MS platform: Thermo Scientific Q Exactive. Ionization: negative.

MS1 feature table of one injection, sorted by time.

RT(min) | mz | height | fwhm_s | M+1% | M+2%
1.05 | 198.954 | 3.6e5 | 11 | - | -
1.05 | 276.978 | 1.1e5 | 26 | 18 | -
1.06 | 239.059 | 1.5e5 | 16 | - | -
1.07 | 241.001 | 1.1e5 | 14 | - | -
1.09 | 222.990 | 1.1e5 | 25 | - | -
1.12 | 300.968 | 1.5e5 | 53 | - | -
1.16 | 356.171 | 1.6e5 | 53 | - | -
1.18 | 169.087 | 1.6e5 | 37 | 11 | -
1.19 | 389.291 | 1.1e5 | 17 | 19 | -
1.24 | 102.056 | 1.5e5 | 25 | - | -
1.31 | 118.918 | 1.4e5 | 42 | - | -
1.31 | 112.955 | 2.7e5 | 55 | - | -
1.35 | 111.020 | 3.3e5 | 35 | 5 | -
1.41 | 95.952 | 5.0e5 | 55 | - | -
1.72 | 235.953 | 2.8e5 | 49 | - | -
1.72 | 221.104 | 1.3e5 | 83 | - | -
1.90 | 122.976 | 1.4e5 | 53 | - | -
1.93 | 273.127 | 6.0e5 | 7 | 27 | -
1.94 | 222.093 | 1.1e5 | 7 | 20 | -
1.95 | 100.946 | 3.2e5 | 15 | - | -
1.95 | 489.277 | 3.2e5 | 11 | - | -
1.95 | 500.102 | 1.6e5 | 10 | 29 | -
1.95 | 498.930 | 1.3e5 | 11 | - | -
1.96 | 259.111 | 3.3e5 | 7 | 24 | -
1.96 | 295.129 | 2.9e5 | 7 | 32 | -
1.96 | 307.130 | 1.2e5 | 9 | - | -
1.96 | 301.093 | 1.1e5 | 7 | 33 | -
1.97 | 321.043 | 1.8e5 | 13 | - | -
1.99 | 302.138 | 1.1e5 | 7 | - | -
2.00 | 308.137 | 4.4e5 | 8 | 32 | -
2.00 | 305.049 | 4.2e5 | 11 | 18 | 5
2.00 | 295.111 | 3.1e5 | 10 | - | -
2.00 | 289.130 | 3.9e5 | 7 | 34 | -
2.00 | 288.122 | 3.4e5 | 7 | 28 | -
2.00 | 287.114 | 1.3e5 | 8 | 31 | -
2.01 | 217.976 | 4.7e5 | 14 | 23 | -
2.01 | 215.997 | 1.5e5 | 14 | - | -
2.01 | 212.002 | 1.1e5 | 14 | - | -
2.01 | 309.174 | 1.6e5 | 9 | - | -
2.01 | 307.111 | 1.3e5 | 12 | - | -
2.03 | 315.127 | 3.1e5 | 6 | 32 | -
2.03 | 281.626 | 1.7e5 | 6 | - | -
2.03 | 302.119 | 1.1e5 | 12 | 35 | -
2.03 | 216.994 | 2.5e5 | 6 | 19 | -
2.03 | 200.986 | 1.1e5 | 15 | - | -
2.04 | 172.991 | 8.6e5 | 14 | - | -
2.04 | 239.997 | 3.1e5 | 17 | - | -
2.04 | 309.629 | 1.1e5 | 9 | - | -
2.04 | 281.059 | 8.6e5 | 6 | 27 | -
2.04 | 485.282 | 5.3e5 | 9 | 30 | 5
2.04 | 250.145 | 3.9e5 | 10 | 15 | -
2.04 | 301.130 | 2.9e5 | 11 | - | -
2.04 | 303.127 | 2.2e5 | 10 | 35 | -
2.04 | 316.117 | 1.4e5 | 11 | 33 | -
2.04 | 481.299 | 1.4e5 | 9 | - | -
2.04 | 365.163 | 1.1e5 | 9 | 25 | -
2.04 | 280.040 | 1.1e5 | 6 | - | -
2.05 | 267.109 | 1.9e5 | 6 | 28 | -
2.06 | 316.135 | 4.4e5 | 9 | 35 | -
2.06 | 310.135 | 1.6e5 | 9 | - | -
2.07 | 483.169 | 9.3e5 | 9 | 25 | 3
2.07 | 296.119 | 6.8e5 | 8 | 33 | -
2.07 | 309.127 | 2.9e5 | 11 | - | -
2.07 | 249.149 | 2.2e5 | 7 | - | -
2.08 | 201.022 | 1.9e5 | 14 | - | -
2.08 | 304.135 | 1.3e5 | 8 | - | -
2.09 | 308.119 | 4.8e5 | 7 | 36 | -
2.09 | 230.997 | 1.5e5 | 13 | - | -
2.09 | 246.075 | 1.9e5 | 6 | - | -
2.10 | 323.124 | 1.7e5 | 7 | 41 | -
2.10 | 537.324 | 1.2e5 | 9 | 36 | -
2.11 | 297.127 | 4.6e5 | 18 | - | -
2.11 | 653.300 | 1.7e5 | 7 | 36 | -
2.11 | 299.630 | 1.6e5 | 6 | 33 | -
2.11 | 283.110 | 1.5e5 | 7 | - | -
2.11 | 865.501 | 3.7e5 | 7 | 54 | 21
2.11 | 321.174 | 2.8e5 | 6 | 18 | -
2.11 | 324.132 | 2.4e5 | 8 | 40 | -
2.11 | 497.294 | 1.8e5 | 8 | 31 | -
2.11 | 839.486 | 1.1e5 | 6 | 54 | -
2.12 | 230.013 | 3.7e5 | 9 | 9 | -
2.12 | 247.083 | 2.2e5 | 5 | 19 | -
2.12 | 315.196 | 1.8e5 | 6 | - | -
2.12 | 317.212 | 1.6e5 | 6 | 22 | -
2.12 | 294.122 | 1.3e5 | 15 | - | -
2.12 | 471.149 | 1.0e5 | 7 | 25 | -
2.13 | 285.614 | 8.3e5 | 6 | - | -
2.14 | 243.992 | 4.3e5 | 12 | - | -
2.14 | 105.920 | 1.9e5 | 15 | - | -
2.14 | 280.612 | 5.7e5 | 6 | 37 | -
2.15 | 223.134 | 4.7e5 | 7 | - | -
2.15 | 286.116 | 2.5e5 | 6 | - | -
2.15 | 268.997 | 2.1e5 | 9 | - | -
2.15 | 339.044 | 2.0e5 | 13 | - | -
2.15 | 287.620 | 1.6e5 | 5 | - | -
2.15 | 560.235 | 1.5e5 | 7 | 34 | -
2.15 | 316.971 | 1.3e5 | 14 | - | -
2.15 | 294.627 | 1.3e5 | 5 | - | -
2.15 | 269.212 | 1.3e5 | 6 | - | -
2.17 | 432.221 | 7.6e5 | 5 | 26 | -
2.17 | 290.083 | 2.7e5 | 6 | 29 | -
2.17 | 257.176 | 2.1e5 | 5 | 18 | -
2.17 | 222.897 | 1.9e5 | 8 | - | -
2.17 | 297.629 | 1.6e5 | 16 | - | -
2.17 | 224.997 | 1.4e5 | 10 | - | -
2.17 | 159.056 | 1.3e5 | 8 | - | -
2.17 | 562.251 | 1.1e5 | 4 | 35 | -
2.17 | 303.109 | 4.7e5 | 6 | 30 | -
2.17 | 373.180 | 3.3e5 | 5 | 29 | -
2.17 | 217.017 | 3.0e5 | 8 | 11 | -
2.17 | 551.268 | 1.6e5 | 7 | 33 | -
2.17 | 281.619 | 1.5e5 | 5 | 53 | -
2.17 | 183.175 | 1.1e5 | 5 | - | -
2.17 | 229.958 | 1.1e5 | 14 | - | -
2.18 | 162.894 | 5.1e5 | 8 | - | -
2.18 | 164.891 | 1.6e5 | 7 | - | -
2.18 | 304.117 | 1.6e5 | 15 | 36 | -
2.18 | 315.978 | 1.6e5 | 13 | - | -
2.19 | 160.897 | 5.0e5 | 8 | - | -
2.19 | 120.901 | 3.9e5 | 8 | - | -
2.19 | 224.894 | 1.8e5 | 9 | - | -
2.19 | 255.088 | 1.8e5 | 6 | 27 | -
2.19 | 451.273 | 1.2e5 | 5 | 23 | -
2.19 | 259.969 | 1.2e5 | 16 | - | -
2.20 | 497.167 | 4.6e5 | 5 | 32 | 9
2.20 | 203.002 | 4.2e5 | 8 | 8 | -
2.20 | 307.627 | 3.5e5 | 8 | - | -
2.20 | 209.118 | 2.0e5 | 5 | - | -
2.20 | 293.612 | 2.0e5 | 12 | 34 | -
2.20 | 249.078 | 1.8e5 | 6 | 30 | -
2.20 | 164.900 | 1.8e5 | 21 | - | -
2.21 | 241.072 | 3.3e5 | 6 | 24 | -
2.21 | 162.903 | 2.6e5 | 24 | - | -
2.21 | 239.129 | 2.5e5 | 6 | - | -
2.22 | 207.102 | 1.2e5 | 6 | - | -
2.24 | 249.032 | 2.3e5 | 5 | 16 | -
2.24 | 475.180 | 2.1e5 | 7 | 24 | -
2.24 | 207.012 | 1.9e5 | 7 | - | -
2.24 | 513.288 | 2.1e5 | 11 | - | -
2.24 | 269.131 | 1.4e5 | 8 | - | -
2.26 | 301.627 | 2.7e5 | 8 | 34 | -
2.26 | 221.083 | 1.8e5 | 5 | 26 | -
2.26 | 313.238 | 1.1e5 | 5 | - | -
2.27 | 246.007 | 4.1e5 | 15 | 11 | -
2.27 | 308.635 | 3.4e5 | 7 | - | -
2.27 | 181.087 | 2.5e5 | 7 | - | -
2.27 | 343.170 | 1.2e5 | 5 | - | -
2.27 | 351.044 | 1.1e5 | 5 | - | -
2.27 | 124.991 | 1.0e5 | 7 | - | -
2.28 | 291.160 | 1.1e5 | 5 | - | -
2.28 | 637.282 | 1.8e5 | 9 | - | -
2.29 | 271.228 | 1.9e5 | 6 | - | -
2.29 | 594.221 | 1.6e5 | 8 | 26 | -
2.29 | 309.136 | 1.3e5 | 7 | - | -
2.29 | 300.619 | 2.4e5 | 14 | - | -
2.29 | 430.332 | 2.2e5 | 5 | 31 | -
2.29 | 137.024 | 1.8e5 | 10 | - | -
2.29 | 512.266 | 1.1e5 | 7 | - | -
2.30 | 93.034 | 1.4e5 | 10 | - | -
2.30 | 416.317 | 1.4e5 | 5 | 40 | -
2.31 | 473.164 | 2.7e5 | 8 | - | -
2.31 | 769.502 | 1.6e5 | 5 | 59 | -
2.31 | 232.024 | 1.1e5 | 5 | - | -
2.31 | 296.607 | 7.7e5 | 8 | 36 | -
2.31 | 277.145 | 2.9e5 | 7 | - | -
2.31 | 402.301 | 1.6e5 | 6 | - | -
2.31 | 525.252 | 1.5e5 | 7 | 32 | -
2.31 | 394.332 | 1.4e5 | 4 | - | -
2.31 | 426.301 | 1.2e5 | 5 | - | -
2.31 | 430.184 | 1.1e5 | 5 | - | -
2.31 | 527.268 | 1.0e5 | 8 | - | -
2.32 | 396.348 | 5.3e5 | 5 | 21 | -
2.32 | 325.217 | 2.3e5 | 7 | 23 | -
2.32 | 289.180 | 1.4e5 | 6 | - | -
2.32 | 473.257 | 1.1e5 | 5 | - | -
2.32 | 382.332 | 1.7e5 | 4 | - | -
2.32 | 328.043 | 1.3e5 | 5 | - | -
2.32 | 284.246 | 1.1e5 | 3 | - | -
2.32 | 255.212 | 1.1e5 | 4 | - | -
2.33 | 360.200 | 5.4e5 | 5 | - | -
2.33 | 305.124 | 3.8e5 | 7 | - | -
2.33 | 339.217 | 2.2e5 | 5 | - | -
2.33 | 285.596 | 2.1e5 | 5 | - | -
2.33 | 348.141 | 1.7e5 | 4 | - | -
2.33 | 355.167 | 1.6e5 | 7 | - | -
2.33 | 392.317 | 1.4e5 | 5 | - | -
2.33 | 276.138 | 1.2e5 | 6 | - | -
2.33 | 363.327 | 1.2e5 | 5 | - | -
2.34 | 355.264 | 8.2e5 | 5 | 29 | -
2.34 | 655.472 | 4.7e5 | 4 | 56 | -
2.34 | 263.130 | 3.8e5 | 6 | - | -
2.34 | 365.342 | 2.4e5 | 5 | 25 | -
2.34 | 312.132 | 2.4e5 | 4 | - | -
2.34 | 368.316 | 2.2e5 | 5 | - | -
2.34 | 423.220 | 2.1e5 | 4 | - | -
2.34 | 169.087 | 2.0e5 | 9 | - | -
2.34 | 363.209 | 1.8e5 | 5 | 37 | -
2.34 | 273.098 | 1.7e5 | 5 | - | -
2.34 | 328.422 | 1.3e5 | 4 | - | -
2.34 | 324.180 | 1.1e5 | 3 | - | -
2.34 | 303.069 | 3.1e5 | 5 | - | -
2.34 | 345.243 | 2.3e5 | 6 | - | -
2.34 | 82.978 | 1.3e5 | 9 | - | -
2.35 | 269.139 | 6.2e5 | 5 | - | -
2.35 | 337.310 | 2.8e5 | 5 | - | -
2.35 | 225.113 | 2.5e5 | 9 | - | -
2.35 | 457.153 | 2.2e5 | 4 | - | -
2.35 | 283.191 | 2.0e5 | 7 | - | -
2.35 | 361.203 | 1.4e5 | 5 | - | -
2.35 | 285.186 | 1.3e5 | 4 | - | -
2.36 | 631.472 | 8.7e5 | 4 | 50 | -
2.36 | 289.111 | 3.5e5 | 2 | - | -
2.36 | 576.230 | 2.0e5 | 5 | 22 | -
2.36 | 306.242 | 1.9e5 | 4 | - | -
2.36 | 316.632 | 1.9e5 | 5 | - | -
2.36 | 287.202 | 1.4e5 | 4 | - | -
2.36 | 257.227 | 1.1e5 | 6 | - | -
2.36 | 357.279 | 4.4e5 | 5 | 33 | -
2.36 | 311.295 | 4.2e5 | 5 | 33 | -
2.36 | 468.120 | 2.3e5 | 4 | 60 | -
2.36 | 199.097 | 2.3e5 | 6 | - | -
2.36 | 657.488 | 2.0e5 | 4 | 46 | -
2.36 | 335.296 | 1.4e5 | 4 | - | -
2.36 | 150.056 | 1.2e5 | 6 | - | -
2.37 | 273.186 | 7.1e5 | 5 | 25 | -
2.37 | 333.279 | 3.7e5 | 5 | - | -
2.37 | 263.013 | 3.2e5 | 14 | - | -
2.37 | 399.220 | 2.8e5 | 5 | - | -
2.37 | 303.606 | 2.6e5 | 1 | - | -
2.37 | 635.502 | 1.5e5 | 3 | 56 | -
2.37 | 344.244 | 1.4e5 | 5 | - | -
2.37 | 316.236 | 1.2e5 | 4 | - | -
2.37 | 167.071 | 1.2e5 | 4 | - | -
2.37 | 350.215 | 1.1e5 | 3 | - | -
2.37 | 271.191 | 1.1e5 | 4 | - | -
2.37 | 138.056 | 1.1e5 | 3 | - | -
2.37 | 295.264 | 8.7e5 | 5 | 20 | -
2.37 | 288.609 | 8.6e5 | 5 | - | -
2.37 | 327.049 | 3.2e5 | 4 | - | -
2.37 | 191.180 | 2.3e5 | 5 | - | -
2.37 | 304.407 | 2.0e5 | 6 | - | -
2.37 | 289.217 | 1.5e5 | 6 | - | -
2.37 | 509.257 | 1.5e5 | 3 | - | -
2.37 | 529.283 | 1.4e5 | 21 | - | -
2.38 | 607.472 | 7.9e5 | 4 | 46 | -
2.38 | 335.151 | 4.6e5 | 6 | 53 | -
2.38 | 633.488 | 3.9e5 | 4 | 58 | -
2.38 | 605.456 | 3.0e5 | 4 | 55 | -
2.38 | 370.154 | 2.2e5 | 6 | - | -
2.38 | 233.012 | 2.1e5 | 4 | - | -
2.38 | 284.112 | 1.9e5 | 5 | - | -
2.38 | 610.491 | 1.8e5 | 4 | - | -
2.38 | 441.267 | 1.6e5 | 3 | - | -
2.38 | 370.169 | 1.2e5 | 2 | - | -
2.38 | 480.278 | 7.5e5 | 6 | 35 | -
2.38 | 611.504 | 4.0e5 | 4 | 61 | -
2.38 | 613.519 | 2.9e5 | 3 | - | -
2.38 | 255.124 | 2.6e5 | 5 | - | -
2.38 | 629.457 | 1.9e5 | 4 | - | -
2.38 | 589.518 | 1.5e5 | 2 | 34 | -
2.38 | 317.212 | 1.4e5 | 5 | - | -
2.38 | 305.626 | 1.2e5 | 5 | - | -
2.38 | 453.231 | 1.2e5 | 5 | - | -
2.39 | 585.488 | 6.6e5 | 5 | 44 | -
2.39 | 277.028 | 1.8e5 | 8 | - | -
2.39 | 380.255 | 1.2e5 | 3 | - | -
2.39 | 256.919 | 1.2e5 | 11 | - | -
2.39 | 311.286 | 1.0e5 | 4 | - | -
2.39 | 565.520 | 6.7e5 | 4 | 47 | -
2.39 | 315.232 | 6.3e5 | 5 | - | -
2.39 | 587.504 | 6.2e5 | 4 | 46 | -
2.39 | 327.959 | 4.9e5 | 5 | - | -
2.39 | 567.535 | 4.5e5 | 3 | 39 | -
2.39 | 182.046 | 4.2e5 | 9 | - | -
2.39 | 348.160 | 1.9e5 | 3 | - | -
2.39 | 304.403 | 1.6e5 | 5 | - | -
2.40 | 254.623 | 8.1e5 | 6 | - | -
2.40 | 343.285 | 6.0e5 | 5 | 24 | -
2.40 | 609.488 | 4.3e5 | 4 | - | -
2.40 | 309.170 | 3.0e5 | 5 | - | -
2.40 | 189.165 | 2.4e5 | 5 | - | -
2.40 | 487.342 | 2.2e5 | 6 | - | -
2.40 | 249.185 | 2.0e5 | 6 | - | -
2.40 | 327.425 | 2.0e5 | 4 | - | -
2.40 | 295.120 | 1.7e5 | 7 | - | -
2.40 | 215.165 | 1.5e5 | 3 | - | -
2.40 | 324.200 | 1.3e5 | 5 | - | -
2.40 | 614.523 | 1.2e5 | 2 | - | -
2.40 | 561.488 | 8.6e5 | 4 | 32 | -
2.40 | 583.472 | 8.1e5 | 4 | 46 | -
2.40 | 540.507 | 5.3e5 | 4 | - | -
2.40 | 379.252 | 4.0e5 | 6 | - | -
2.40 | 377.236 | 3.2e5 | 6 | - | -
2.40 | 393.241 | 3.1e5 | 6 | - | -
2.40 | 289.623 | 3.0e5 | 6 | - | -
2.40 | 511.272 | 3.0e5 | 7 | - | -
2.40 | 381.058 | 2.7e5 | 5 | - | -
2.40 | 457.331 | 2.2e5 | 3 | - | -
2.40 | 271.228 | 2.2e5 | 6 | - | -
2.40 | 444.163 | 1.9e5 | 6 | - | -
2.40 | 284.419 | 1.8e5 | 5 | - | -
2.40 | 557.457 | 1.6e5 | 3 | - | -
2.40 | 291.196 | 1.4e5 | 9 | - | -
2.40 | 316.212 | 1.4e5 | 4 | - | -
2.40 | 342.175 | 1.4e5 | 10 | - | -
2.40 | 569.278 | 1.3e5 | 3 | - | -
2.41 | 328.664 | 4.9e5 | 10 | - | -
2.41 | 375.220 | 3.6e5 | 4 | - | -
2.41 | 341.269 | 3.2e5 | 4 | - | -
2.41 | 293.248 | 2.8e5 | 5 | - | -
2.41 | 339.253 | 2.6e5 | 6 | - | -
2.41 | 286.184 | 2.1e5 | 3 | - | -
2.41 | 143.071 | 2.1e5 | 4 | - | -
2.41 | 275.045 | 2.0e5 | 5 | - | -
2.41 | 317.249 | 2.0e5 | 6 | - | -
2.41 | 247.170 | 1.8e5 | 4 | - | -
2.41 | 581.457 | 1.8e5 | 2 | - | -
2.41 | 271.145 | 1.6e5 | 4 | - | -
2.41 | 349.179 | 1.2e5 | 2 | - | -
2.41 | 393.267 | 1.2e5 | 6 | - | -
2.41 | 559.472 | 8.2e5 | 4 | 44 | -
2.41 | 339.290 | 1.8e5 | 2 | - | -
2.41 | 352.224 | 1.7e5 | 3 | - | -
2.41 | 366.210 | 1.6e5 | 3 | - | -
2.41 | 263.201 | 1.1e5 | 6 | - | -
2.42 | 283.107 | 5.7e5 | 4 | - | -
2.42 | 404.150 | 2.1e5 | 10 | - | -
2.42 | 272.168 | 1.7e5 | 5 | - | -
2.42 | 399.089 | 1.5e5 | 5 | - | -
2.42 | 126.936 | 1.3e5 | 2 | - | -
2.42 | 335.169 | 1.2e5 | 2 | - | -
2.42 | 257.213 | 1.2e5 | 3 | - | -
2.42 | 417.266 | 1.1e5 | 3 | - | -
2.42 | 325.238 | 1.1e5 | 5 | - | -
2.43 | 351.220 | 6.5e5 | 6 | - | -
2.43 | 163.040 | 2.5e5 | 4 | - | -
2.43 | 249.150 | 2.5e5 | 6 | - | -
2.43 | 239.108 | 2.2e5 | 4 | - | -
2.43 | 172.957 | 1.4e5 | 21 | - | -
2.43 | 316.135 | 1.2e5 | 5 | - | -
2.43 | 289.616 | 6.7e5 | 4 | 51 | -
2.43 | 294.619 | 5.1e5 | 7 | - | -
2.43 | 251.201 | 3.9e5 | 4 | - | -
2.43 | 326.121 | 2.6e5 | 6 | - | -
2.43 | 258.241 | 1.8e5 | 5 | - | -
2.43 | 541.510 | 1.1e5 | 4 | - | -
2.43 | 201.149 | 1.1e5 | 6 | - | -
2.43 | 196.994 | 1.1e5 | 15 | - | -
2.43 | 446.326 | 1.1e5 | 5 | - | -
2.44 | 578.245 | 4.4e5 | 5 | 31 | -
2.44 | 256.102 | 2.5e5 | 5 | - | -
2.44 | 149.024 | 2.5e5 | 4 | - | -
2.44 | 239.201 | 2.3e5 | 6 | - | -
2.44 | 485.326 | 2.2e5 | 4 | - | -
2.44 | 367.166 | 1.7e5 | 5 | - | -
2.44 | 374.139 | 1.6e5 | 14 | - | -
2.44 | 473.257 | 1.6e5 | 2 | - | -
2.44 | 623.304 | 1.3e5 | 3 | - | -
2.44 | 337.236 | 1.2e5 | 2 | - | -
2.44 | 681.259 | 1.2e5 | 4 | - | -
2.44 | 236.002 | 1.1e5 | 12 | - | -
2.44 | 357.149 | 5.6e5 | 5 | - | -
2.44 | 275.201 | 3.4e5 | 6 | - | -
2.44 | 255.630 | 2.9e5 | 4 | - | -
2.44 | 207.139 | 2.2e5 | 7 | - | -
2.44 | 367.042 | 1.3e5 | 4 | - | -
2.44 | 509.456 | 1.3e5 | 2 | - | -
2.44 | 82.930 | 1.2e5 | 7 | - | -
2.44 | 311.258 | 1.1e5 | 5 | - | -
2.45 | 237.185 | 2.8e5 | 4 | - | -
2.45 | 358.153 | 2.3e5 | 4 | - | -
2.45 | 154.014 | 1.8e5 | 11 | - | -
2.45 | 265.217 | 1.5e5 | 5 | - | -
2.45 | 180.030 | 1.5e5 | 11 | - | -
2.45 | 253.615 | 1.2e5 | 2 | - | -
2.45 | 281.124 | 1.2e5 | 3 | - | -
2.45 | 595.272 | 1.1e5 | 6 | - | -
2.45 | 225.186 | 3.1e5 | 7 | - | -
2.45 | 270.076 | 1.6e5 | 2 | - | -
2.45 | 313.238 | 1.5e5 | 4 | - | -
2.45 | 220.146 | 1.2e5 | 4 | - | -
2.45 | 546.318 | 1.1e5 | 13 | - | -
2.46 | 236.105 | 4.0e5 | 4 | - | -
2.46 | 283.107 | 1.8e5 | 1 | - | -
2.46 | 377.137 | 1.7e5 | 5 | - | -
2.46 | 258.153 | 6.5e5 | 5 | - | -
2.46 | 356.172 | 4.1e5 | 6 | 14 | -
2.46 | 451.150 | 2.6e5 | 8 | 32 | -
2.46 | 251.013 | 2.3e5 | 8 | - | -
2.46 | 295.133 | 1.4e5 | 5 | - | -
2.46 | 356.154 | 1.3e5 | 4 | - | -
2.46 | 501.215 | 1.3e5 | 5 | - | -
2.46 | 239.165 | 1.3e5 | 5 | - | -
2.46 | 352.158 | 1.1e5 | 2 | - | -
2.47 | 552.299 | 1.3e5 | 4 | - | -
2.47 | 205.123 | 1.2e5 | 6 | - | -
2.47 | 472.116 | 1.1e5 | 8 | - | -
2.47 | 545.314 | 2.7e5 | 7 | - | -
2.47 | 258.991 | 2.3e5 | 6 | - | -
2.47 | 283.987 | 1.8e5 | 5 | - | -
